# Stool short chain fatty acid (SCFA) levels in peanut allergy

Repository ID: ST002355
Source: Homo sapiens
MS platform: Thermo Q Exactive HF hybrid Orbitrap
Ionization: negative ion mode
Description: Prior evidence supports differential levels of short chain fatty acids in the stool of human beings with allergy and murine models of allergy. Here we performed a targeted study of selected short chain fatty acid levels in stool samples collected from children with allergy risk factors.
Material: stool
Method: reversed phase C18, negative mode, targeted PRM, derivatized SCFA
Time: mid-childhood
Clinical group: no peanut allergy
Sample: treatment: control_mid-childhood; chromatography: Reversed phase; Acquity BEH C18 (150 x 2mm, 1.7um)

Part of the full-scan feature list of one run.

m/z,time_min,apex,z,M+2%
237.8971,7.92,8.2e3,-,-
159.1015,7.93,1.7e4,-,-
332.0886,7.93,8.2e3,-,-
328.9472,7.93,1.5e4,-,-
160.9143,7.94,1.3e4,-,-
310.8868,7.94,1.3e4,-,-
223.0911,7.94,9.3e3,-,-
359.9690,7.94,8.4e3,-,-
349.0787,7.94,6.7e3,-,-
259.9090,7.94,6.6e3,-,-
411.1094,7.94,6.4e3,-,-
286.0831,7.94,2.8e4,-,-
201.0145,7.94,1.8e4,-,-
256.9184,7.94,1.3e4,-,-
252.0121,7.94,1.1e4,-,-
357.1012,7.94,8.1e3,-,-
239.9345,7.94,7.3e3,-,-
385.1325,7.94,6.5e3,-,-
237.9444,7.95,2.3e4,-,-
325.1654,7.95,1.4e4,-,-
300.8580,7.95,7.2e3,-,-
187.0135,7.95,6.6e3,-,-
308.8897,7.95,1.9e4,-,-
185.9151,7.95,1.0e4,-,-
193.0862,7.95,9.4e3,-,-
168.9192,7.95,7.1e3,-,-
284.8859,7.95,6.7e3,-,-
318.9519,7.95,6.6e3,-,-
220.0721,7.96,1.7e4,-,-
198.0785,7.96,7.3e3,-,-
309.8561,7.96,7.2e3,-,-
319.8888,7.96,6.5e3,-,-
261.8506,7.96,1.3e4,-,-
313.1648,7.96,7.3e3,-,-
196.9211,7.96,7.3e3,-,-
325.1112,7.97,2.1e4,-,-
242.8745,7.97,8.8e3,-,-
186.1126,7.97,6.5e3,-,-
162.0185,7.98,6.9e3,-,-
185.0809,7.98,1.9e4,-,-
458.2043,7.98,6.6e3,-,-
299.0955,7.99,2.6e4,-,-
229.0712,7.99,9.2e3,-,-
396.8815,7.99,7.8e3,-,-
356.9405,7.99,7.2e3,-,-
174.9961,7.99,1.8e4,-,-
371.1530,7.99,1.2e4,-,-
366.9303,7.99,8.3e3,-,-
235.9905,7.99,8.2e3,-,-
433.1275,8.00,6.5e3,-,-
248.0672,8.00,1.3e4,-,-
255.0692,8.00,1.3e4,-,-
373.9047,8.00,8.6e3,-,-
265.9102,8.00,6.5e3,-,-
229.1316,8.01,2.6e4,-,-
198.9219,8.01,8.9e3,-,-
424.9110,8.01,7.6e3,-,-
430.9280,8.01,6.9e3,-,-
245.8925,8.01,6.5e3,-,-
320.8905,8.02,1.5e4,-,-
168.0292,8.02,1.2e4,-,-
444.8907,8.02,9.0e3,-,-
169.0496,8.02,8.0e3,-,-
274.9599,8.02,6.4e3,-,-
411.1456,8.03,2.1e4,-,-
335.0933,8.03,1.8e4,-,-
339.0872,8.04,2.3e4,-,-
315.1599,8.04,1.6e4,-,-
182.1004,8.05,2.6e4,-,-
213.0222,8.05,2.2e4,-,-
263.0052,8.05,2.6e4,-,-
344.1614,8.05,2.4e4,-,-
325.9927,8.05,2.3e4,-,-
307.0310,8.05,2.3e4,-,-
325.0033,8.05,1.4e4,-,-
180.9287,8.05,1.2e4,-,-
263.1571,8.06,2.3e4,-,-
376.9035,8.06,1.8e4,-,-
204.9557,8.06,1.8e4,-,-
357.1856,8.06,1.6e4,-,-
361.0819,8.07,2.2e4,-,-
174.9138,8.07,2.1e4,-,-
448.2027,8.07,1.8e4,-,-
401.0268,8.07,2.3e4,-,-
395.0194,8.07,2.2e4,-,-
244.9472,8.07,1.8e4,-,-
288.9361,8.08,2.6e4,-,-
209.1115,8.08,2.5e4,-,-
196.9461,8.08,2.5e4,-,-
182.9764,8.08,2.2e4,-,-
174.9966,8.08,2.2e4,-,-
320.8905,8.08,1.9e4,-,-
312.0990,8.08,1.7e4,-,-
385.8796,8.08,1.7e4,-,-
288.9529,8.08,1.7e4,-,-
182.8991,8.08,1.5e4,-,-
168.0292,8.08,1.4e4,-,-
291.8833,8.09,1.5e4,-,-
196.9430,8.09,1.1e4,-,-
223.0849,8.09,1.8e4,-,-
324.8819,8.09,1.2e4,-,-
328.8940,8.09,1.2e4,-,-
369.9052,8.09,9.5e3,-,-
308.1250,8.10,1.9e4,-,-
211.0969,8.10,1.5e4,-,-
339.1268,8.10,1.4e4,-,-
228.9931,8.10,1.1e4,-,-
362.8740,8.10,1.1e4,-,-
215.9259,8.10,1.1e4,-,-
188.9322,8.10,9.8e3,-,-
385.9386,8.10,8.0e3,-,-
235.9906,8.10,8.0e3,-,-
286.9080,8.10,7.7e3,-,-
163.9402,8.10,7.2e3,-,-
375.8777,8.11,1.7e4,-,-
293.8845,8.11,1.6e4,-,-
309.8791,8.11,1.5e4,-,-
185.9152,8.11,1.2e4,-,-
250.9642,8.11,1.2e4,-,-
178.8143,8.11,1.1e4,-,-
179.9017,8.11,1.1e4,-,-
247.8896,8.11,1.0e4,-,-
257.8189,8.11,1.0e4,-,-
265.0302,8.11,1.0e4,-,-
355.1218,8.11,9.7e3,-,-
209.9183,8.11,9.2e3,-,-
209.9349,8.11,7.9e3,-,-
327.9737,8.11,6.8e3,-,-
222.9056,8.11,6.6e3,-,-
246.9648,8.11,1.4e4,-,-
430.8600,8.11,1.2e4,-,-
314.8736,8.11,1.2e4,-,-
313.1648,8.11,7.5e3,-,-
246.9361,8.12,1.5e4,-,-
330.8989,8.12,1.4e4,-,-
267.8477,8.12,1.1e4,-,-
388.8909,8.12,1.1e4,-,-
202.9857,8.12,1.1e4,-,-
255.8218,8.12,1.0e4,-,-
199.9389,8.12,9.7e3,-,-
187.8727,8.12,8.5e3,-,-
352.9118,8.12,6.8e3,-,-
163.8963,8.12,2.8e4,-,-
241.8821,8.12,1.7e4,-,-
265.8506,8.12,1.7e4,-,-
209.8330,8.12,1.5e4,-,-
165.8933,8.12,1.0e4,-,-
425.1252,8.12,8.8e3,-,-
196.9210,8.12,7.9e3,-,-
156.9147,8.12,7.2e3,-,-
230.8993,8.12,1.9e4,-,-
429.8594,8.12,1.2e4,-,-
292.1278,8.12,8.3e3,-,-
329.1062,8.12,7.8e3,-,-
396.8814,8.12,7.7e3,-,-
392.8694,8.12,6.4e3,-,-
175.9677,8.13,1.5e4,-,-
257.1028,8.13,1.1e4,-,-
162.0186,8.13,9.1e3,-,-
208.9338,8.13,1.7e4,-,-
294.9848,8.13,1.3e4,-,-
427.8581,8.13,1.2e4,-,-
297.0798,8.13,1.0e4,-,-
218.9698,8.13,8.9e3,-,-
387.1480,8.13,8.7e3,-,-
376.9034,8.14,1.5e4,-,-
245.1601,8.14,1.4e4,-,-
255.0330,8.14,8.4e3,-,-
181.9310,8.14,6.5e3,-,-
265.1087,8.14,2.8e4,-,-
341.1061,8.14,1.5e4,-,-
283.9131,8.14,1.2e4,-,-
356.1616,8.14,1.0e4,-,-
201.0761,8.14,9.2e3,-,-
264.0622,8.15,2.2e4,-,-
174.9138,8.15,2.0e4,-,-
297.9003,8.15,1.8e4,-,-
317.8920,8.15,1.5e4,-,-
444.1271,8.15,1.4e4,-,-
292.9085,8.15,1.3e4,-,-
391.8965,8.15,1.2e4,-,-
154.9950,8.15,1.1e4,-,-
279.9544,8.15,7.7e3,-,-
433.8705,8.15,2.3e4,-,-
187.9335,8.15,2.0e4,-,-
222.8857,8.15,1.9e4,-,-
394.8911,8.15,1.7e4,-,-
208.0719,8.15,1.7e4,-,-
393.1717,8.15,1.5e4,-,-
174.9973,8.15,1.2e4,-,-
209.0119,8.15,8.0e3,-,-
371.1531,8.16,2.1e4,-,-
361.9976,8.16,1.8e4,-,-
208.9311,8.16,1.8e4,-,-
318.9994,8.16,1.6e4,-,-
224.2127,8.16,2.5e4,-,-
401.0270,8.16,2.3e4,-,-
298.9430,8.16,2.2e4,-,-
317.9508,8.16,2.5e4,-,-
357.1857,8.16,1.9e4,-,-
